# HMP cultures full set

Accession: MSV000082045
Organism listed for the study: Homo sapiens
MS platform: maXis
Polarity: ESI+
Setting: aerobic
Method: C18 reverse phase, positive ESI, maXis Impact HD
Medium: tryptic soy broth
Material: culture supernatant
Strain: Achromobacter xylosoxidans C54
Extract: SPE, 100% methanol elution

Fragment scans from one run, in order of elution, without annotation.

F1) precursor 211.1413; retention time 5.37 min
211.1416 100
86.0900 22
183.1484 9
84.9513 8
98.0528 8
199.0448 6
198.0717 5
158.9804 4
125.0946 4
105.0260 4
84.0719 4
138.1221 4
178.0048 4
184.0755 3
185.1525 3
114.0875 3
124.0813 3
126.9663 3

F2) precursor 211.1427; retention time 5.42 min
211.1416 100
86.0886 16
98.0531 13
154.0578 5
194.1143 4
155.1482 4
173.1176 3
114.0920 3
184.1587 3
178.1107 3
127.0809 3
153.0855 3
183.1609 3
126.1224 2
130.9287 2
137.0946 2
162.0053 2
178.9518 2

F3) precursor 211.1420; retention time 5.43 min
211.1417 100
86.0882 13
155.1493 7
114.0868 6
196.1200 4
98.0574 4
185.1261 4
84.9548 4
187.0695 4
138.1275 4
167.1199 4
169.1194 4
149.0098 3
87.0933 3
188.1146 3
97.0953 3
148.9556 3
184.0191 2

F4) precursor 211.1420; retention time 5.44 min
211.1422 100
86.0873 13
98.0547 11
183.1454 9
114.0892 8
154.0681 7
98.9792 5
87.0874 4
122.0689 3
149.1036 3
170.9562 3
140.1396 3
165.0849 3

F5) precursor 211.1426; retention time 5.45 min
211.1413 100
86.0893 22
114.0840 5
183.0234 3
192.0548 3
151.0889 3
183.0680 3
205.1267 3
155.1498 3
188.9761 2
187.1120 2
165.1337 2
138.1181 2
186.9881 2
98.0523 2
167.1335 2
154.0599 1

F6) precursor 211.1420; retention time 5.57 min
211.1416 100
183.1435 11
86.0883 10
98.0529 7
109.0855 5
102.9626 4
193.0163 4
184.1484 4
153.0612 4
130.9307 4
131.9935 4
138.1149 4
185.0255 3
137.0689 3
168.1373 3
154.0629 3
155.1607 3
152.0408 3

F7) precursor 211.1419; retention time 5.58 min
211.1412 100
86.0902 18
154.0670 10
183.1470 8
119.0810 5
115.0926 5
155.1515 4
114.0829 4
131.9899 4
166.1161 4
184.9646 4
153.0594 3
99.9823 3
172.9934 3
187.0078 3
185.1700 3

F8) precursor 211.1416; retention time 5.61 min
211.1413 100
86.0889 29
140.1379 8
155.1505 8
98.0537 7
143.9888 6
183.1514 6
174.9845 4
82.0495 4
184.1517 4
188.9562 4
125.9782 4
168.0141 4
180.0714 4
154.0693 3
138.1259 3
197.1048 3
127.0788 2

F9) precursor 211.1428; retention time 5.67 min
211.1415 100
154.0715 10
183.1443 9
173.9932 7
184.1313 6
138.1197 5
190.9478 5
153.0618 4
82.9371 3
115.9943 3

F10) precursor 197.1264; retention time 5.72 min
197.1266 100
98.0535 19
154.0689 17
153.0616 10
74.9222 9
169.1364 9
81.0570 8
168.0641 8
81.0267 7
84.9528 6
82.0564 6
150.0899 6
99.0563 6
142.9817 6
155.0728 6
117.0227 6
170.1346 5
177.0192 5

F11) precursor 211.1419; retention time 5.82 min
211.1440 100
86.0890 27
98.0530 26
183.1400 15
114.0888 10
154.0630 8
120.9779 8
193.1282 8
176.9962 7
200.1290 7
93.0644 7
155.1479 7
153.0586 6
138.0984 6
134.9456 5
153.1252 5
206.9323 5
184.1499 4

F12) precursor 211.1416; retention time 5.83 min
211.1430 100
86.0889 17
167.0250 7
114.0986 7
162.0036 5
183.1493 5
155.9707 4
154.0703 4
146.0163 4
193.0827 4
169.0956 4
184.1486 4

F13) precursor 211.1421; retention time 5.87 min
211.1421 100
86.0896 15
183.1484 11
149.0919 5
194.1041 5
172.0721 5
165.1343 4
152.0664 4
114.0818 4
85.0942 3
138.0460 3
116.9929 3
154.0948 3
154.0666 2
192.0973 2

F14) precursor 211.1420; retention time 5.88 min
211.1426 100
154.0717 11
138.1240 9
86.0889 7
110.0696 5
184.1152 5
188.0084 5
195.7704 5
186.9869 5
191.0313 4
98.0590 4
84.9533 4
98.9696 4
114.0879 3
168.1325 3
156.0615 3
156.1309 3
183.1225 3

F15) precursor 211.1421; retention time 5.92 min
211.1423 100
86.0911 12
98.0494 11
140.1474 6
156.1548 6
139.1221 5
83.0802 5
86.9660 5
114.0839 5

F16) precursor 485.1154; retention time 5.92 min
485.1138 100
371.0008 1
295.7689 1
273.2659 1
357.0690 1
209.0336 1
222.9414 1
260.1352 1
301.0645 1
303.1238 1
405.2314 1
226.0387 1
299.0595 1
307.2380 1
336.0895 1
207.9573 1
205.0451 1
309.1814 1

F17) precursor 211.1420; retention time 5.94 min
211.1423 100
86.0883 23
183.1447 8
149.0427 7
192.1033 6
174.0682 6
155.1510 5
98.0556 5
155.1281 5
114.0850 5
138.1331 5
154.0067 5
166.1142 5
154.1400 5
150.9725 4
126.0364 4
84.9556 4
86.0487 4

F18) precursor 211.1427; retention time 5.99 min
211.1415 100
86.0904 12
98.0549 11
97.0227 4
138.1253 4
189.0820 4
137.0086 3
87.0921 3
189.0044 3
151.9752 3
195.0904 3
183.1455 3
182.9853 3
198.0724 3
82.9457 2
85.0214 2
140.0408 2
166.1204 2

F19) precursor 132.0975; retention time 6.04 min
97.0058 100
132.0960 56
87.9956 44
123.9613 40
109.0139 39
91.9427 33
86.0935 30

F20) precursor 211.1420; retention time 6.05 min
211.1427 100
86.0891 14
183.1466 11
98.0543 11
118.9931 6
139.1239 6
136.0755 5
86.0522 4
142.1188 3
122.0771 3
141.9665 3
154.0701 3
138.1259 3

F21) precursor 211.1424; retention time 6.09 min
211.1404 100
86.0897 20
183.1518 9
114.0845 9
155.1518 8
136.0698 6
138.1204 6
161.0285 5
196.0714 3

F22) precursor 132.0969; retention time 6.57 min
86.0909 100
97.0040 42
87.9915 17
111.0244 17
109.0068 16
106.0087 14
111.0116 12
112.0113 12
109.0864 9
88.9922 6

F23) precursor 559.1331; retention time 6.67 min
559.1292 100
223.0626 5
373.1107 4
285.0261 3
357.0688 3
225.0563 3
226.0516 3
227.0418 2
231.9929 2
80.9419 2
313.1979 2
148.0125 2
225.0818 2
510.8450 2
277.2237 2
354.8185 2
91.0472 2
356.0630 2

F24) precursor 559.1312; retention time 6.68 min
559.1329 100
373.0871 3
225.0562 2
225.0426 2
301.0693 2
357.0657 2
299.0648 2
226.0409 1
209.0126 1
374.1117 1
300.0545 1
227.0349 1
223.0639 1
204.0518 1
228.0239 1
358.0771 1
305.0476 1
211.9931 1

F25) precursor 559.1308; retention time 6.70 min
559.1313 100
357.0645 5
226.0470 5
225.0383 4
223.0618 3
224.0586 3
355.0704 2
372.1056 2
373.0929 2
375.0967 2
287.0062 2
350.9315 2
227.0314 2
209.0098 1
371.1089 1
391.0635 1
431.0663 1
185.8863 1

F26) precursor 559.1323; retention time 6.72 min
559.1330 100
297.1000 18
366.9498 17
557.2166 13
259.0576 12
297.0663 11
484.5236 11
162.9065 11
193.9728 11
211.1449 11
348.1987 11
395.0900 10
520.2314 10
82.9378 9
302.8220 9
85.9301 8
284.9183 8
298.0870 7

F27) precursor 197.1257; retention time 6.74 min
197.1276 100
169.1321 19
154.0726 8
125.0697 7
124.1063 6
154.0909 6
133.9637 6
101.1026 6
141.1365 6
109.0746 5
154.9283 5
171.1758 5
151.9700 5
113.0732 4

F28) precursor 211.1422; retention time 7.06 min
211.1411 100
86.0894 26
98.0545 17
87.0935 8
168.0748 8
148.9444 8
183.1470 7
183.1090 7
151.0945 7
185.1601 3
138.1208 3

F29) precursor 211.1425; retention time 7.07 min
211.1411 100
98.0509 12
135.1128 8
114.0826 6
138.1214 6
154.0572 5
133.9689 4
136.9421 4
154.0734 4
168.0502 4
112.0780 2

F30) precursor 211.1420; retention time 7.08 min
211.1432 100
86.0895 45
98.0526 16
122.0798 9
155.0702 5
125.9818 5
183.1311 5
184.0584 4
137.0884 4
192.0997 4
155.1250 3

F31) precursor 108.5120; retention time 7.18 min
97.0033 100
106.0072 99
87.9972 33
95.0049 21
95.9911 11
95.0256 10

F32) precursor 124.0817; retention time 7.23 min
124.0826 100
115.9552 8
106.0649 5

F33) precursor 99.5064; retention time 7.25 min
97.0049 100
96.0011 52

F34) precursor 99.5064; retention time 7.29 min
97.0046 100
87.9974 29
88.9966 25

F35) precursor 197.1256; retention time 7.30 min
197.1255 100
172.9770 28
124.1063 20
153.0648 19
126.0655 14
154.0691 13
98.0542 13
181.1584 11
115.9607 10
169.1312 10
168.8259 9
179.1086 9
178.8655 7
180.2181 6
153.1684 5

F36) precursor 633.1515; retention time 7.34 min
633.1498 100
373.0963 5
223.0592 5
225.0457 4
357.0739 3
371.1009 2
170.9995 2
355.0713 2
447.1186 2
149.0418 2
359.0658 2
285.0302 1
356.0748 1
430.0799 1
197.0352 1
284.8189 1
228.0436 1
168.0511 1

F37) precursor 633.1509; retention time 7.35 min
633.1504 100
357.0644 4
373.0950 4
225.0411 3
374.0920 3
227.0376 3
223.0548 2
301.0640 2
371.1037 2
299.0598 2
447.1080 1
229.0057 1
355.0768 1
226.0456 1
356.0688 1
372.1035 1
302.0519 1
286.9989 1

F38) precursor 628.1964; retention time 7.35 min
371.1022 100
355.0694 90
299.0623 87
223.0641 71
225.0390 64
285.0072 61
359.0255 36
373.0856 30
297.0788 29
303.0275 28
356.0713 27
372.1020 27
224.0636 26
283.0414 25
429.0872 24
287.0126 20
300.0659 20
361.0215 19

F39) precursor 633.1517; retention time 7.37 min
633.1530 100
373.0963 6
223.0658 6
374.0919 3
278.8142 3
372.1325 3
167.0510 2
299.0664 2
357.0691 2
361.0335 2
228.0182 2
371.1113 2
446.1136 2
285.0042 2
326.2273 2
356.0688 2
359.0277 2
550.9784 2

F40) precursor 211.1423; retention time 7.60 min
211.1415 100
86.0901 16
183.1646 5
166.1155 5
196.1125 5
189.9536 4
98.0542 4
185.1560 4
155.1532 3
169.0747 3
115.0904 3
138.1254 2
182.1042 2

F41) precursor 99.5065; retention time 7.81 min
97.0042 100
87.9981 48
86.9991 16
92.9423 9
97.0329 8

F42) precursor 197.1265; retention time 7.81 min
197.1276 100
100.0685 26
122.0992 12
128.1028 12
171.9734 10
180.0995 10
98.0541 10
141.9881 10
153.0640 9
179.1058 8
111.0387 7
180.9829 7
98.9766 5

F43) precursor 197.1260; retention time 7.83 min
197.1274 100
124.1070 11
153.1371 9
169.1297 7
98.0544 6
122.9759 6
137.0548 5

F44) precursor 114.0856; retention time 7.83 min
114.0855 100
80.9833 18
107.0075 18
108.0138 14
109.0069 14
96.0738 9

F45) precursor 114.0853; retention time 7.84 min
114.0859 100
98.9978 28
108.0035 16
110.9567 11

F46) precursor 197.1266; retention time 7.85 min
197.1271 100
155.0668 12
98.0681 10
98.0536 9
86.0906 7
112.1101 6
181.0947 6
166.9186 5

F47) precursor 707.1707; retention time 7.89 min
707.1680 100
373.0952 6
357.0719 6
431.0829 5
372.1106 5
299.0587 4
300.0680 4
225.0424 4
447.1122 3
285.0132 3
225.0605 2
445.1230 2
226.0430 2
429.0887 2
223.0626 2
211.1040 2
430.0888 2
301.0627 2

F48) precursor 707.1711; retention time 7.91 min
707.1691 100
372.1055 5
225.0405 4
431.0849 4
373.0968 4
299.0665 4
226.0409 4
223.0615 3
300.0662 3
358.0692 3
298.0795 2
287.0072 2
371.1028 2
356.0751 2
357.0701 2
355.0830 2
360.0257 2
447.1136 2

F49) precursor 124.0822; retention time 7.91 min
124.0806 100
106.0450 15
115.9609 11
75.9366 10
93.9503 5

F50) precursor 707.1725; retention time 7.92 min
707.1695 100
225.0471 6
371.1008 6
223.0626 5
373.0968 5
299.0628 4
356.0725 4
430.0938 4
298.0835 3
429.0889 3
300.0724 3
224.0597 3
226.0442 3
286.0001 3
361.0289 3
431.0811 3
91.0525 2
285.0083 2

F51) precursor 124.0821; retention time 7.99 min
124.0836 100
107.0557 8

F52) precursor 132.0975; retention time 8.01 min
132.0989 100
86.0894 81
97.0031 49
109.0127 27
78.9927 26
88.9938 25
106.0114 25
110.0081 24
107.0089 23
112.9455 22
113.9400 21
119.9611 19
111.0095 9

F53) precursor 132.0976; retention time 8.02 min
86.0886 100
97.0036 95
111.0150 69
109.0135 37
132.0970 36
107.0089 34
121.0164 31
119.0182 27
120.0200 27
100.0092 22
115.9549 20

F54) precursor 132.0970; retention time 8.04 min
86.0906 100
98.0017 58
97.0040 34
106.0082 31
111.0159 27
109.0167 21
88.0020 18
97.9172 16
115.9571 9
114.9383 6

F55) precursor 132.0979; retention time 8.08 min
86.0895 100
97.0022 57
132.0981 37
106.0071 33
87.9969 29
106.0846 21
90.0512 18
78.9871 17
98.0037 10
109.0111 10
123.9588 10
115.9579 9

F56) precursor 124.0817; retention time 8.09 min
124.0819 100
105.0612 6
95.0477 5
116.9653 4

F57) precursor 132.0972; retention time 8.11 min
86.0885 100
97.0063 72
88.9996 41
116.0631 27
98.0008 25
107.0079 23
78.9902 21
115.9623 21
121.0226 20
117.9524 17
87.0890 15
111.0145 15
123.9597 14
87.9971 13

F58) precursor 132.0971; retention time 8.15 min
97.0013 100
98.0030 51
86.0898 41
106.0088 37
111.0155 35
112.0164 26
101.0051 22
107.0048 21
120.0215 20
117.9591 19
115.9561 18
100.0045 17
109.0090 16
116.9661 16
87.9976 13
132.0987 12
109.0959 10
121.9589 10

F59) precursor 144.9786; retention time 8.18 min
121.9606 100
131.9564 25
144.9776 13
122.9537 10
123.9607 8
98.0544 7
133.9541 6
135.9663 6
118.0598 5

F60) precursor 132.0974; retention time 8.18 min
106.0084 100
97.0048 55
98.0001 46
132.0966 32
110.0116 27
112.0140 25
109.0113 23
116.9633 21
120.9606 21
124.9582 18
92.9424 18
117.9551 16
115.9520 15
87.9963 14

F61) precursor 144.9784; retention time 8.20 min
121.9608 100
123.9610 15
131.9592 13
134.9620 7
118.0627 6
127.0277 5

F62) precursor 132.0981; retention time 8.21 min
86.0889 100
132.0964 31
119.0116 28
109.0160 23
88.9960 22
100.0062 20
87.9955 20
97.0082 16
102.9502 15
106.9950 15
115.9546 12

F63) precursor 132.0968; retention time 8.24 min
86.0895 100
97.0025 63
87.9982 42
132.0979 39
100.0055 33
92.9989 21
88.9988 21
106.0089 20
115.9557 12
121.9610 12
116.9639 10

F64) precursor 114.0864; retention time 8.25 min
114.0863 100
99.0004 26
111.5096 22
101.5074 12

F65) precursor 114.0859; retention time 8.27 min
114.0864 100
99.9997 15
109.0050 11
110.9197 8
111.0074 7
108.0071 5

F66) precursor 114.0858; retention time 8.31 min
114.0869 100
100.0000 19
74.9317 15
98.9992 13
111.0079 12
79.0500 10
97.0568 7
102.0559 7
99.0964 5

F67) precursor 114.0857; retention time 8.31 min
114.0857 100
98.9979 15
89.9963 8
100.0019 6

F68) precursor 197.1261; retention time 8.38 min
197.1259 100
124.1096 21
169.1330 10
194.0212 10
146.8285 9
154.0667 8
123.0717 7
141.1320 7
121.0947 6
99.0561 5
137.0671 4

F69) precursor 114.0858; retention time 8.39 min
114.0866 100
109.0040 23
99.9977 20
110.0115 16
99.0018 15
89.9891 15
84.0746 13
108.0063 11
74.9271 6

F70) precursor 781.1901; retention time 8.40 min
781.1890 100
299.0633 9
371.1036 9
373.0990 8
372.1010 7
225.0407 7
223.0640 6
356.0705 6
355.0716 6
285.0037 6
357.0683 5
297.0817 5
431.0852 5
300.0558 5
430.0957 4
429.0912 4
224.0596 4
447.1185 4

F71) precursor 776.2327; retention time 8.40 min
225.0434 100
299.0620 99
285.0104 71
371.1014 56
372.1035 54
355.0715 53
223.0637 47
297.0799 41
445.1199 40
226.0500 34
149.0394 33
429.0864 31
283.0325 29
503.1140 29
167.0509 28
281.0527 25
266.9939 24
446.1173 23

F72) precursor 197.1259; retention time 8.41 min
197.1260 100
124.1065 20
154.0724 14
129.0649 13
80.9306 12
182.1121 12
156.1650 11
94.9547 10
109.0946 10
179.0738 10
123.0788 9
121.0975 9
153.1364 7
98.0549 7
125.0971 7
138.0860 4

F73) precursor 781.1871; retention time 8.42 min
781.1855 100
299.0679 16
371.0979 14
300.0607 12
373.1078 11
446.1227 9
372.1085 7
779.5253 7
225.0462 6
301.0631 6
224.0592 6
297.0852 6
400.7403 6
300.0888 6
360.0223 6
223.0649 5
375.1153 5
440.3338 5

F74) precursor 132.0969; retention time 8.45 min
86.0881 100
106.0101 40
97.0028 31
121.9692 30
115.9577 29
107.0076 27
74.9326 25
132.0955 25
100.0058 23
97.9997 18
109.0996 8
